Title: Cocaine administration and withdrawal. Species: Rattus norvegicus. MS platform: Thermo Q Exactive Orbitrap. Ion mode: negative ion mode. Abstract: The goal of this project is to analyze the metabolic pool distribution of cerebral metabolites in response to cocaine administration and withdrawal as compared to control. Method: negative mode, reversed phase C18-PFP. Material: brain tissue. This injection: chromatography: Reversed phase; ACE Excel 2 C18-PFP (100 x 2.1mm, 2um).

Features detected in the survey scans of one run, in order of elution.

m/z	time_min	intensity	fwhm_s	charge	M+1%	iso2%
991.8	6.12	2.2e4	10	-	-	-
923.0	6.12	1.9e4	10	-	-	-
647.8	6.12	1.7e4	9	-	-	-
763.6	6.12	9.2e3	5	1	69	-
962.2	6.12	8.8e3	10	-	-	-
850.9	6.12	8.2e3	2	-	-	-
821.0	6.12	8.1e3	4	-	-	-
475.5	6.12	7.3e3	6	-	-	-
847.1	6.12	7.1e3	3	-	-	-
122.0	6.12	7.0e3	5	-	-	-
111.1	6.12	6.5e3	4	-	-	-
701.6	6.12	6.4e3	7	-	-	-
599.4	6.12	6.2e3	9	-	-	-
843.2	6.12	1.9e4	6	-	-	-
651.0	6.12	1.5e4	4	-	-	-
353.3	6.12	1.2e4	10	-	-	-
932.3	6.12	1.1e4	3	-	-	-
738.6	6.12	8.5e3	4	-	-	-
811.7	6.12	7.5e3	5	-	-	-
710.6	6.12	7.2e3	6	-	-	-
700.6	6.12	7.0e3	3	-	-	-
877.4	6.13	3.1e4	9	-	-	-
958.9	6.13	1.9e4	3	-	-	-
916.3	6.13	1.8e4	7	-	-	-
954.3	6.13	1.3e4	12	-	-	-
912.2	6.13	1.2e4	4	-	-	-
663.7	6.13	7.6e3	6	-	-	-
723.6	6.13	7.1e3	4	-	-	-
770.7	6.13	6.3e3	6	-	-	-
656.9	6.14	2.5e4	10	-	-	-
773.6	6.14	2.1e4	4	-	-	-
658.8	6.14	1.7e4	4	-	-	-
969.4	6.14	1.5e4	8	-	-	-
584.3	6.14	1.1e4	3	1	58	-
643.3	6.14	1.0e4	3	-	-	-
960.7	6.14	9.2e3	3	-	-	-
731.0	6.14	9.0e3	3	-	-	-
607.5	6.14	9.0e3	4	-	-	-
973.0	6.14	7.9e3	5	-	-	-
183.1	6.14	7.7e3	4	-	-	-
398.5	6.14	7.6e3	3	-	-	-
978.0	6.14	7.4e3	4	-	-	-
692.9	6.14	6.7e3	3	-	-	-
867.7	6.14	6.5e3	5	-	-	-
422.3	6.15	4.3e4	3	-	-	-
951.4	6.15	2.5e4	8	-	-	-
324.3	6.15	1.8e4	2	-	-	-
799.8	6.15	1.5e4	2	-	-	-
913.4	6.15	1.4e4	6	-	-	-
968.6	6.15	1.0e4	3	-	-	-
632.0	6.15	9.4e3	3	-	-	-
826.1	6.15	8.8e3	3	-	-	-
597.4	6.15	8.5e3	4	-	-	-
850.5	6.15	8.0e3	7	-	-	-
995.1	6.15	7.9e3	5	-	-	-
788.8	6.15	6.9e3	3	-	-	-
327.4	6.15	6.3e3	7	-	-	-
287.3	6.15	3.4e4	3	1	18	-
896.8	6.15	2.7e4	4	-	-	-
809.8	6.15	1.8e4	8	1	73	-
657.4	6.15	1.7e4	2	-	-	-
918.8	6.15	1.6e4	3	-	-	-
662.7	6.15	1.5e4	7	-	-	-
278.6	6.15	1.4e4	3	-	-	-
818.2	6.15	1.3e4	6	-	-	-
411.5	6.15	1.2e4	6	1	30	-
606.5	6.15	1.1e4	7	-	-	-
322.4	6.15	7.0e3	12	-	-	-
628.5	6.15	6.5e3	2	-	-	-
686.2	6.15	6.2e3	6	-	-	-
914.5	6.16	3.1e4	5	-	-	-
417.3	6.16	2.8e4	3	-	-	-
865.8	6.16	1.7e4	6	1	31	-
319.3	6.16	1.6e4	3	1	23	-
965.3	6.16	1.5e4	5	-	-	-
728.6	6.16	1.5e4	6	-	-	-
955.9	6.16	1.2e4	8	-	-	-
912.6	6.16	1.1e4	7	-	-	-
982.0	6.16	1.1e4	2	-	-	-
798.2	6.16	9.3e3	3	-	-	-
421.2	6.16	8.9e3	3	-	-	-
868.7	6.16	7.7e3	3	-	-	-
847.6	6.16	7.0e3	3	-	-	-
772.3	6.16	6.7e3	6	-	-	-
775.6	6.16	6.3e3	10	-	-	-
613.6	6.16	6.0e3	5	-	-	-
901.3	6.17	4.9e4	12	-	-	-
905.3	6.17	2.9e4	8	-	-	-
903.3	6.17	2.5e4	9	-	-	-
843.9	6.17	2.0e4	4	1	38	29
465.4	6.17	1.5e4	5	-	-	-
922.6	6.17	1.3e4	6	-	-	-
792.7	6.17	1.1e4	5	-	-	-
655.3	6.17	1.0e4	5	-	-	-
972.1	6.17	9.7e3	5	-	-	-
739.6	6.17	7.0e3	4	-	-	-
460.5	6.17	6.8e3	11	-	-	-
360.4	6.17	6.2e3	6	-	-	-
716.6	6.17	2.3e4	11	-	-	-
919.2	6.17	1.5e4	5	-	-	-
657.6	6.17	1.3e4	5	-	-	-
984.2	6.17	1.3e4	5	-	-	-
762.7	6.17	9.5e3	9	-	-	-
880.2	6.17	9.2e3	3	-	-	-
840.2	6.17	8.5e3	3	-	-	-
963.3	6.17	8.5e3	7	-	-	-
748.5	6.17	7.9e3	4	-	-	-
343.4	6.17	7.3e3	6	-	-	-
709.5	6.17	6.9e3	3	-	-	-
382.6	6.17	6.8e3	2	-	-	-
930.3	6.18	3.3e4	10	-	-	-
890.2	6.18	3.2e4	5	1	54	-
369.5	6.18	2.5e4	3	1	36	-
938.3	6.18	2.3e4	9	-	-	-
715.7	6.18	1.9e4	7	-	-	-
842.2	6.18	1.9e4	9	-	-	-
441.3	6.18	1.8e4	3	1	43	-
800.1	6.18	1.7e4	5	-	-	-
924.1	6.18	1.5e4	10	-	-	-
503.5	6.18	1.3e4	3	1	37	-
992.1	6.18	1.1e4	3	-	-	-
859.6	6.18	1.1e4	5	-	-	-
699.6	6.18	1.0e4	5	-	-	-
819.5	6.18	1.0e4	3	-	-	-
720.6	6.18	9.7e3	6	1	32	-
839.8	6.18	8.4e3	5	-	-	-
596.3	6.18	7.3e3	6	-	-	-
849.7	6.18	7.1e3	3	-	-	-
555.5	6.18	6.6e3	6	-	-	-
851.3	6.18	6.4e3	5	-	-	-
730.7	6.18	6.1e3	5	-	-	-
904.3	6.19	3.3e4	12	-	-	-
898.1	6.19	2.8e4	7	-	-	-
425.4	6.19	1.9e4	3	-	-	-
843.5	6.19	1.7e4	5	1	77	-
553.4	6.19	1.6e4	2	1	36	-
956.4	6.19	1.5e4	6	-	-	-
960.3	6.19	1.0e4	2	-	-	-
917.3	6.19	1.0e4	6	-	-	-
650.8	6.19	1.0e4	6	1	55	-
479.7	6.19	7.6e3	4	-	-	-
794.1	6.19	7.6e3	2	-	-	-
986.7	6.19	6.9e3	5	-	-	-
933.3	6.19	6.8e3	7	-	-	-
749.3	6.19	6.8e3	3	-	-	-
688.6	6.20	3.4e4	6	1	34	14
980.8	6.20	2.3e4	7	-	-	-
965.7	6.20	1.9e4	6	-	-	-
676.9	6.20	1.3e4	5	-	-	-
929.1	6.20	1.1e4	6	-	-	-
841.2	6.20	9.7e3	2	-	-	-
971.6	6.20	9.3e3	6	-	-	-
741.6	6.20	8.3e3	7	-	-	-
481.3	6.20	2.4e4	3	1	32	24
698.6	6.20	1.4e4	4	-	-	-
919.5	6.20	1.3e4	3	1	79	-
899.9	6.20	1.0e4	5	-	-	-
773.6	6.20	9.7e3	1	-	-	-
822.3	6.20	8.8e3	4	-	-	-
801.9	6.20	7.4e3	2	-	-	-
228.8	6.20	6.3e3	4	-	-	-
848.3	6.20	6.2e3	5	-	-	-
754.7	6.20	6.0e3	3	-	-	-
902.3	6.21	4.8e4	4	-	-	-
926.2	6.21	4.1e4	7	-	-	-
925.3	6.21	3.0e4	14	-	-	-
987.6	6.21	1.6e4	6	-	-	-
958.4	6.21	1.5e4	7	-	-	-
980.0	6.21	1.4e4	3	-	-	-
957.4	6.21	1.4e4	6	-	-	-
931.1	6.21	1.3e4	5	-	-	-
918.2	6.21	1.2e4	12	-	-	-
684.8	6.21	9.4e3	5	-	-	-
636.8	6.21	9.1e3	2	1	66	-
984.7	6.21	7.4e3	2	-	-	-
996.4	6.21	7.3e3	7	1	85	-
926.9	6.22	4.5e4	2	1	33	-
256.3	6.22	3.1e4	3	-	-	-
328.7	6.22	2.8e4	2	-	-	-
882.7	6.22	1.8e4	3	-	-	-
964.1	6.22	1.6e4	2	1	55	-
397.2	6.22	1.6e4	2	-	-	-
878.4	6.22	1.4e4	12	-	-	-
987.3	6.22	1.4e4	4	-	-	-
750.2	6.22	1.1e4	3	1	71	-
826.5	6.22	9.6e3	3	-	-	-
705.5	6.22	7.2e3	6	-	-	-
793.3	6.22	6.7e3	11	-	-	-
746.7	6.22	6.0e3	12	-	-	-
846.6	6.22	6.0e3	3	-	-	-
966.4	6.22	4.7e4	3	1	97	-
874.3	6.22	4.5e4	5	-	-	-
372.9	6.22	4.0e4	3	-	-	-
923.4	6.22	2.3e4	7	1	68	-
988.1	6.22	2.1e4	3	-	-	-
981.6	6.22	1.9e4	6	-	-	-
959.3	6.22	1.5e4	5	-	-	-
842.7	6.22	1.3e4	3	-	-	-
912.1	6.22	1.2e4	2	-	-	-
834.7	6.22	1.2e4	11	-	-	-
392.6	6.22	1.2e4	2	-	-	-
962.0	6.22	9.8e3	5	1	57	-
979.1	6.22	9.2e3	4	-	-	-
799.5	6.22	8.6e3	3	-	-	-
892.2	6.22	8.2e3	4	1	43	-
771.0	6.22	8.1e3	6	-	-	-
797.3	6.22	6.8e3	3	-	-	-
250.4	6.22	6.6e3	2	-	-	-
329.1	6.23	4.3e4	3	-	-	-
945.3	6.23	2.4e4	4	-	-	-
988.7	6.23	2.1e4	4	1	63	-
985.1	6.23	1.2e4	3	1	81	-
969.9	6.23	1.0e4	3	1	51	-
673.5	6.23	1.0e4	3	-	-	-
842.0	6.23	9.9e3	3	-	-	-
849.3	6.23	7.8e3	3	-	-	-
955.3	6.23	7.7e3	7	-	-	-
961.6	6.23	7.1e3	10	-	-	-
750.6	6.23	6.5e3	4	-	-	-
857.7	6.23	6.4e3	4	-	-	-
644.2	6.23	6.2e3	7	-	-	-
287.2	6.24	3.2e4	3	1	27	-
340.4	6.24	2.3e4	2	1	18	-
917.8	6.24	1.2e4	3	-	-	-
950.7	6.24	1.2e4	3	-	-	-
816.2	6.24	1.0e4	3	-	-	-
879.3	6.24	1.0e4	7	-	-	-
908.5	6.24	9.7e3	4	-	-	-
423.2	6.24	8.8e3	3	-	-	-
830.3	6.24	7.7e3	2	-	-	-
684.1	6.24	6.1e3	6	-	-	-
378.5	6.25	2.2e4	3	-	-	-
989.2	6.25	1.8e4	3	-	-	-
991.8	6.25	1.2e4	3	-	-	-
744.5	6.25	9.7e3	2	-	-	-
972.8	6.25	7.8e3	3	-	-	-
963.4	6.25	6.9e3	2	-	-	-
937.9	6.25	1.2e4	1	-	-	-
264.8	6.25	1.0e4	4	-	-	-
694.6	6.25	7.7e3	3	-	-	-
831.1	6.25	7.6e3	1	-	-	-
348.7	6.25	6.6e3	6	-	-	-
206.8	6.25	6.5e3	6	-	-	-
250.8	6.26	2.1e4	6	-	-	-
506.9	6.26	1.8e4	4	-	-	-
440.1	6.26	1.5e4	2	-	-	-
824.7	6.26	1.3e4	3	-	-	-
228.9	6.26	1.3e4	6	-	-	-
167.0	6.26	1.3e4	7	-	-	-
396.8	6.26	7.7e3	3	-	-	-
431.7	6.26	7.3e3	5	-	-	-
756.2	6.26	7.3e3	3	-	-	-
498.6	6.26	7.2e3	6	1	45	-
295.0	6.26	6.0e3	5	-	-	-
778.4	6.26	6.0e3	3	-	-	-
400.9	6.27	5.0e4	4	1	8	-
484.6	6.27	2.6e4	4	1	9	-
356.7	6.27	2.6e4	6	-	-	-
272.8	6.27	2.2e4	5	-	-	-
334.8	6.27	2.2e4	5	1	10	15
440.7	6.27	2.0e4	6	1	13	-
348.0	6.27	1.4e4	3	-	-	-
189.0	6.27	1.3e4	6	-	-	-
145.0	6.27	1.3e4	7	-	-	-
612.8	6.27	1.3e4	4	-	-	-
590.5	6.27	1.1e4	3	-	-	-
707.9	6.27	7.3e3	3	-	-	-
101.0	6.28	1.4e4	9	-	-	-
370.7	6.28	1.3e4	5	-	-	-
454.5	6.28	8.3e3	3	-	-	-
389.8	6.28	7.0e3	5	-	-	-
416.9	6.28	6.2e3	5	-	-	-
185.0	6.29	1.4e4	10	-	-	-
286.8	6.29	8.3e3	2	-	-	-
520.5	6.29	6.7e3	2	-	-	-
436.9	6.30	7.3e3	5	-	-	-
522.5	6.32	6.8e3	7	-	-	-
267.0	6.33	7.0e3	6	-	-	-
350.8	6.34	6.1e3	7	-	-	-
95.0	6.44	1.1e4	23	-	-	-
